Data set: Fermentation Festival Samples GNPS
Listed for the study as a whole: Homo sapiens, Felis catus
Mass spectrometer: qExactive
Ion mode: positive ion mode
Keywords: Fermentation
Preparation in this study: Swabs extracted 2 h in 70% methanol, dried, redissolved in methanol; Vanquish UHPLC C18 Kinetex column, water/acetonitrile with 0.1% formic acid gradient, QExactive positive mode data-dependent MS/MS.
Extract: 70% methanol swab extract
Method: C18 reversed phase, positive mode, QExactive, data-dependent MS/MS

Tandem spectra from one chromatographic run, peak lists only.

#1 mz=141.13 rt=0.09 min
141.1270 = 38
134.1261 = 6
123.1168 = 100
123.0804 = 43
113.0963 = 9

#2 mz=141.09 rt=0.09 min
141.0908 = 45
123.1169 = 100
123.0805 = 41

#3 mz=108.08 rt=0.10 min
108.0812 = 100
106.0731 = 5

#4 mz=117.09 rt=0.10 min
117.0911 = 97
115.0542 = 100
113.7713 = 14

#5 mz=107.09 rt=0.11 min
105.0701 = 100
105.0451 = 39

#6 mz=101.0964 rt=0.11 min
101.0964 = 15
101.0792 = 17
101.0600 = 100

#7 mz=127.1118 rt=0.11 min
127.1117 = 18
109.1014 = 100
109.0652 = 16
109.0286 = 2

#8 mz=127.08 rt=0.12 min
109.1014 = 100
109.0649 = 15
109.0288 = 2

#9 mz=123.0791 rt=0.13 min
123.0799 = 100
108.0574 = 4
105.0699 = 4
105.0338 = 72

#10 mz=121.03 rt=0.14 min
121.0283 = 100
119.0858 = 8
105.0701 = 85
103.0545 = 44

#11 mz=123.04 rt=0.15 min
108.0574 = 6
105.0337 = 100

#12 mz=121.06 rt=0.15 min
119.0854 = 15
105.0703 = 100
105.0450 = 8
103.0544 = 79

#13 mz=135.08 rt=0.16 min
135.0803 = 37
119.0855 = 9
117.0700 = 3
109.0650 = 3
107.0857 = 100
107.0494 = 29
105.0703 = 12

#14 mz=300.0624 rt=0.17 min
300.0616 = 100
287.1666 = 3
286.0293 = 17
214.3007 = 3
105.5822 = 4

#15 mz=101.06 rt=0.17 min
101.0966 = 16
101.0792 = 20
101.0600 = 100
101.0353 = 3

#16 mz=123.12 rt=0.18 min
123.1169 = 100
108.0573 = 3
105.0338 = 66

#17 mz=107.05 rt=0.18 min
107.0493 = 100
105.0701 = 35
105.0450 = 10

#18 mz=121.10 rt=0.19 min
121.1012 = 100
119.0857 = 13
105.0701 = 52
103.0547 = 26

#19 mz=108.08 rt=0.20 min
108.0812 = 100
106.0736 = 4

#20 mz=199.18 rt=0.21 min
199.1816 = 56
172.1616 = 3
163.1477 = 4
125.0951 = 4
121.1015 = 6
111.1170 = 100
111.0805 = 4
105.0337 = 4
100.0759 = 47

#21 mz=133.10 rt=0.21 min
133.1011 = 92
131.0856 = 7
115.0545 = 13
105.0701 = 100

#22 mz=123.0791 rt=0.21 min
123.0801 = 100
108.0573 = 6
105.0338 = 89

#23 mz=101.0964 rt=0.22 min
101.0963 = 12
101.0793 = 23
101.0600 = 100
101.0242 = 2

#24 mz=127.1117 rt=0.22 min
127.1119 = 16
109.1014 = 100
109.0650 = 16

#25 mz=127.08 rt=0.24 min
109.1014 = 100
109.0650 = 15

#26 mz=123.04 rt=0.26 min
108.0571 = 5
105.0700 = 7
105.0336 = 100

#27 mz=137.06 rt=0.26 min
137.0596 = 100
119.0854 = 8
119.0490 = 16
109.1014 = 27
109.0650 = 72

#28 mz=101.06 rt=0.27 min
101.0964 = 15
101.0791 = 19
101.0600 = 100

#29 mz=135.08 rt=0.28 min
135.0802 = 41
119.0856 = 8
117.0701 = 4
115.0546 = 2
109.0648 = 6
107.0857 = 100
107.0494 = 31
105.0702 = 9

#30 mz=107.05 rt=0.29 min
107.0493 = 100
105.0700 = 34
105.0449 = 12

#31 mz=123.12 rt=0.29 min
123.1168 = 100
105.0706 = 4
105.0336 = 73

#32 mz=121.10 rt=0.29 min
121.1011 = 100
119.0854 = 5
105.0700 = 51
105.0448 = 5
103.0545 = 30

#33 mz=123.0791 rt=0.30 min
123.0798 = 100
105.0337 = 79
104.9297 = 3

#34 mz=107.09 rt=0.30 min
105.0700 = 100
105.0451 = 27

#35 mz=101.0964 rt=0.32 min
101.0965 = 18
101.0790 = 19
101.0600 = 100

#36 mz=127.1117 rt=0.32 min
127.1116 = 20
109.1014 = 100
109.0650 = 15
109.0285 = 2

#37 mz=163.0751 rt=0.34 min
163.0751 = 100
147.0805 = 16
145.0648 = 26
135.1164 = 6
135.0807 = 21
135.0440 = 4
123.0804 = 14
121.1018 = 10
121.0650 = 21
117.0700 = 13
107.0857 = 15
107.0499 = 3
105.0700 = 5
105.0337 = 91

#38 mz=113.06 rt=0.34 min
113.0961 = 60
113.0599 = 100
113.0347 = 4
113.0234 = 14
111.9444 = 4

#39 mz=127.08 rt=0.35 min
109.1014 = 100
109.0651 = 13
109.0289 = 2

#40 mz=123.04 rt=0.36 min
120.8811 = 3
108.0573 = 5
105.0699 = 3
105.0337 = 100

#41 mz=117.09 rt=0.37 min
117.0911 = 100
115.0541 = 67
110.0299 = 12

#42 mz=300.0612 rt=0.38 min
300.0612 = 100
286.0278 = 14
284.0501 = 5
282.0502 = 6
209.2282 = 3

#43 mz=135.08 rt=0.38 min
135.0802 = 39
119.0856 = 6
117.0701 = 5
109.0650 = 5
107.0858 = 100
107.0493 = 34
105.0701 = 11

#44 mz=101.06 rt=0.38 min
101.0962 = 13
101.0789 = 19
101.0600 = 100

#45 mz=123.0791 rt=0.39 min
123.0798 = 100
105.0337 = 75

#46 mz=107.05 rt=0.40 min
107.0494 = 100
105.0702 = 41
105.0452 = 13

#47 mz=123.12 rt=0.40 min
123.1169 = 100
105.0337 = 77

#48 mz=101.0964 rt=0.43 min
101.0965 = 12
101.0790 = 16
101.0600 = 100

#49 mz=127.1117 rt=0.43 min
127.1115 = 19
109.1013 = 100
109.0651 = 15
109.0285 = 2

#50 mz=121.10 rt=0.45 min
121.1012 = 100
119.0858 = 4
105.0701 = 53
105.0448 = 12
103.0545 = 36

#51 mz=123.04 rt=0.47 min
105.0702 = 7
105.0337 = 100

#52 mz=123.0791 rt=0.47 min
123.0798 = 100
105.0337 = 90
103.9658 = 3

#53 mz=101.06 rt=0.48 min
101.0964 = 14
101.0789 = 18
101.0600 = 100

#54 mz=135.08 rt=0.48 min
135.0803 = 37
119.0856 = 11
109.0654 = 5
107.0857 = 100
107.0494 = 30
105.0700 = 11
105.0451 = 2

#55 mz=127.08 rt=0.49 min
109.1014 = 100
109.0650 = 16
109.0285 = 2

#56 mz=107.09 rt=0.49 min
105.0702 = 100
105.0451 = 25
101.0505 = 5

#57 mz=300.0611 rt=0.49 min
300.0623 = 100
286.0280 = 17
282.0499 = 13
218.0477 = 4
177.9529 = 3

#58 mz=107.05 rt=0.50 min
107.0493 = 100
105.0701 = 39
105.0449 = 4

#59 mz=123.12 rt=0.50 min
123.1168 = 100
105.0336 = 69

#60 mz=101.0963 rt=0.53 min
101.0965 = 14
101.0787 = 19
101.0600 = 100

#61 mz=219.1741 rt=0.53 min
219.1737 = 100
208.8826 = 18
203.1427 = 11
201.0204 = 5
195.9437 = 19
191.0359 = 8
175.0414 = 9
173.0257 = 5
162.9686 = 26
155.1258 = 9
144.9581 = 19
141.0003 = 10
116.9636 = 16
113.9639 = 11

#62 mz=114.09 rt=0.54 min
114.0915 = 100
108.9584 = 37
102.9481 = 2

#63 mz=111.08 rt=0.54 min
111.0806 = 100
109.1930 = 2
108.5174 = 2
102.9564 = 8

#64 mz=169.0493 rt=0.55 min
169.0493 = 79
154.0259 = 6
151.0751 = 4
141.0544 = 100
133.0647 = 3
126.0311 = 17
125.0597 = 3
123.0804 = 4
111.0442 = 4
111.0078 = 6
109.0651 = 2
109.0286 = 29

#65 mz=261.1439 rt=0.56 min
244.1174 = 35
243.0536 = 3
215.0589 = 12
208.1043 = 3
198.1120 = 42
149.0233 = 34
143.1066 = 3
142.0497 = 3
132.1018 = 100
130.0497 = 27
125.0960 = 3
123.0808 = 3
116.9857 = 4
102.0554 = 3

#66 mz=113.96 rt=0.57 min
113.9638 = 100
108.9585 = 2

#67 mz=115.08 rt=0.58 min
115.1228 = 3
115.0947 = 28
115.0755 = 100
115.0544 = 2
115.0388 = 1
114.9718 = 13
114.9638 = 2

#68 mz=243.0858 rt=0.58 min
225.0755 = 14
219.9473 = 12
215.0589 = 13
207.0648 = 32
195.0649 = 19
193.0493 = 31
181.0493 = 73
165.0544 = 24
155.0700 = 100
140.0466 = 60
139.9819 = 15
137.0596 = 16
123.0442 = 13
109.0651 = 12

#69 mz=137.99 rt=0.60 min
137.9867 = 69
120.0445 = 4
114.9710 = 100
110.0684 = 2

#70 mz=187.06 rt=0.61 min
187.0603 = 5
169.0861 = 3
169.0493 = 4
163.9399 = 4
155.0336 = 100
151.0752 = 6
141.0907 = 4
141.0544 = 18
127.0751 = 3
127.0389 = 43
123.0805 = 14
119.9751 = 3
112.0158 = 3
109.0285 = 5

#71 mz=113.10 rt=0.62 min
113.0962 = 100
111.0385 = 1
102.0337 = 1

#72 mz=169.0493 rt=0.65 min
169.0493 = 79
154.0257 = 7
151.0754 = 2
141.0544 = 100
126.0311 = 17
125.0600 = 3
123.0805 = 4
111.0442 = 4
111.0079 = 5
109.0649 = 3
109.0286 = 29

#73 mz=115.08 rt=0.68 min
115.1231 = 2
115.0948 = 32
115.0755 = 100
115.0390 = 4
114.9714 = 30

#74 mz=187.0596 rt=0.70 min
187.0601 = 5
169.0856 = 3
169.0494 = 3
155.0336 = 100
151.0750 = 5
141.0908 = 3
141.0544 = 17
127.0754 = 3
127.0389 = 39
123.0804 = 15
112.0155 = 2
109.0286 = 4

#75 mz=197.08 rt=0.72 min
197.0795 = 27
179.1057 = 21
179.0700 = 50
161.0959 = 7
151.1112 = 11
151.0750 = 13
151.0388 = 100
137.0960 = 16
137.0591 = 9
133.1012 = 11
125.0598 = 29
119.0853 = 8
109.1014 = 9
109.0651 = 11

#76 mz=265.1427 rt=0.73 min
265.1413 = 97
247.1324 = 45
203.1063 = 58
201.1270 = 47
187.1115 = 63
175.1117 = 57
175.0752 = 100
165.0907 = 48
161.0959 = 58
159.1164 = 47
159.0801 = 56
135.0802 = 74
119.0857 = 48
105.0701 = 36

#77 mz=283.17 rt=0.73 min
265.1404 = 100
247.1330 = 5
225.1092 = 7
205.1216 = 5
177.1124 = 10
133.0858 = 86

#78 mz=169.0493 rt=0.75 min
169.0493 = 77
154.0258 = 7
141.0544 = 100
126.0311 = 17
125.0596 = 3
123.0804 = 3
111.0442 = 4
111.0077 = 5
109.0650 = 2
109.0286 = 31

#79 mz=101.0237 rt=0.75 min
101.0791 = 29
101.0600 = 100
101.0236 = 85
100.9886 = 8
100.0565 = 2

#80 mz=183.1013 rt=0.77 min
183.1013 = 75
165.0908 = 100
155.1064 = 35
147.0802 = 31
141.9584 = 15
141.0906 = 12
137.0959 = 62
127.0753 = 18
125.0597 = 97
123.0805 = 66
123.0442 = 19
119.0856 = 23
113.9638 = 48
109.1013 = 14

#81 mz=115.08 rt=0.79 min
115.1227 = 3
115.0947 = 34
115.0755 = 100
115.0543 = 2
114.9711 = 26

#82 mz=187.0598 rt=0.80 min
187.0597 = 5
169.0493 = 4
155.0336 = 100
151.0752 = 3
141.0543 = 17
127.0389 = 41
123.0804 = 8
112.0157 = 3
109.0286 = 4

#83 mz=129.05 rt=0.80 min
111.0805 = 10
101.0236 = 100

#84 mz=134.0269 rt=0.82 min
134.0269 = 100
115.9640 = 16
107.0491 = 5
106.0735 = 9

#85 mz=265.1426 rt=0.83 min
265.1412 = 76
247.1326 = 41
203.1063 = 58
201.1269 = 58
187.1114 = 64
175.1113 = 61
175.0751 = 100
173.1321 = 40
165.0906 = 52
161.0958 = 45
159.1166 = 54
159.0804 = 40
147.0801 = 41
135.0803 = 77

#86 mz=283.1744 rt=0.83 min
265.1406 = 45
265.1124 = 2
265.0171 = 2
247.1331 = 3
225.1098 = 3
177.1117 = 13
133.0858 = 100

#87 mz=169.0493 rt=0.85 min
169.0492 = 78
154.0258 = 7
141.0544 = 100
126.0311 = 17
123.0805 = 2
111.0441 = 4
111.0077 = 6
109.0649 = 4
109.0286 = 30

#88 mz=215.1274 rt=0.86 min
215.1253 = 100
197.1167 = 29
183.0305 = 16
179.1066 = 25
155.1064 = 34
151.1115 = 23
151.0754 = 7
137.0956 = 17
133.1011 = 9
127.1116 = 32
111.0806 = 7
109.1013 = 20
109.0650 = 19
107.0856 = 9

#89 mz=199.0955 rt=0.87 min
199.0968 = 11
193.9477 = 9
181.0856 = 61
163.0751 = 33
155.0699 = 26
153.0908 = 18
140.0466 = 100
139.0751 = 21
135.0806 = 31
123.0441 = 17
111.1168 = 15
111.0805 = 24
107.0856 = 8
100.0759 = 9

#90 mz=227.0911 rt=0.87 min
209.1532 = 29
209.0803 = 51
181.0493 = 100
178.0620 = 32
167.0701 = 89
163.1115 = 29
155.0699 = 65
151.1113 = 32
140.0464 = 47
125.0961 = 83
125.0599 = 45
123.0804 = 45
121.1012 = 30
109.1016 = 41

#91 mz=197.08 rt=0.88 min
197.0797 = 24
179.1061 = 23
179.0700 = 43
161.0957 = 9
151.1114 = 9
151.0746 = 10
151.0388 = 100
137.0959 = 12
137.0592 = 6
133.1010 = 11
125.0597 = 29
119.0854 = 5
109.1013 = 7
109.0649 = 7
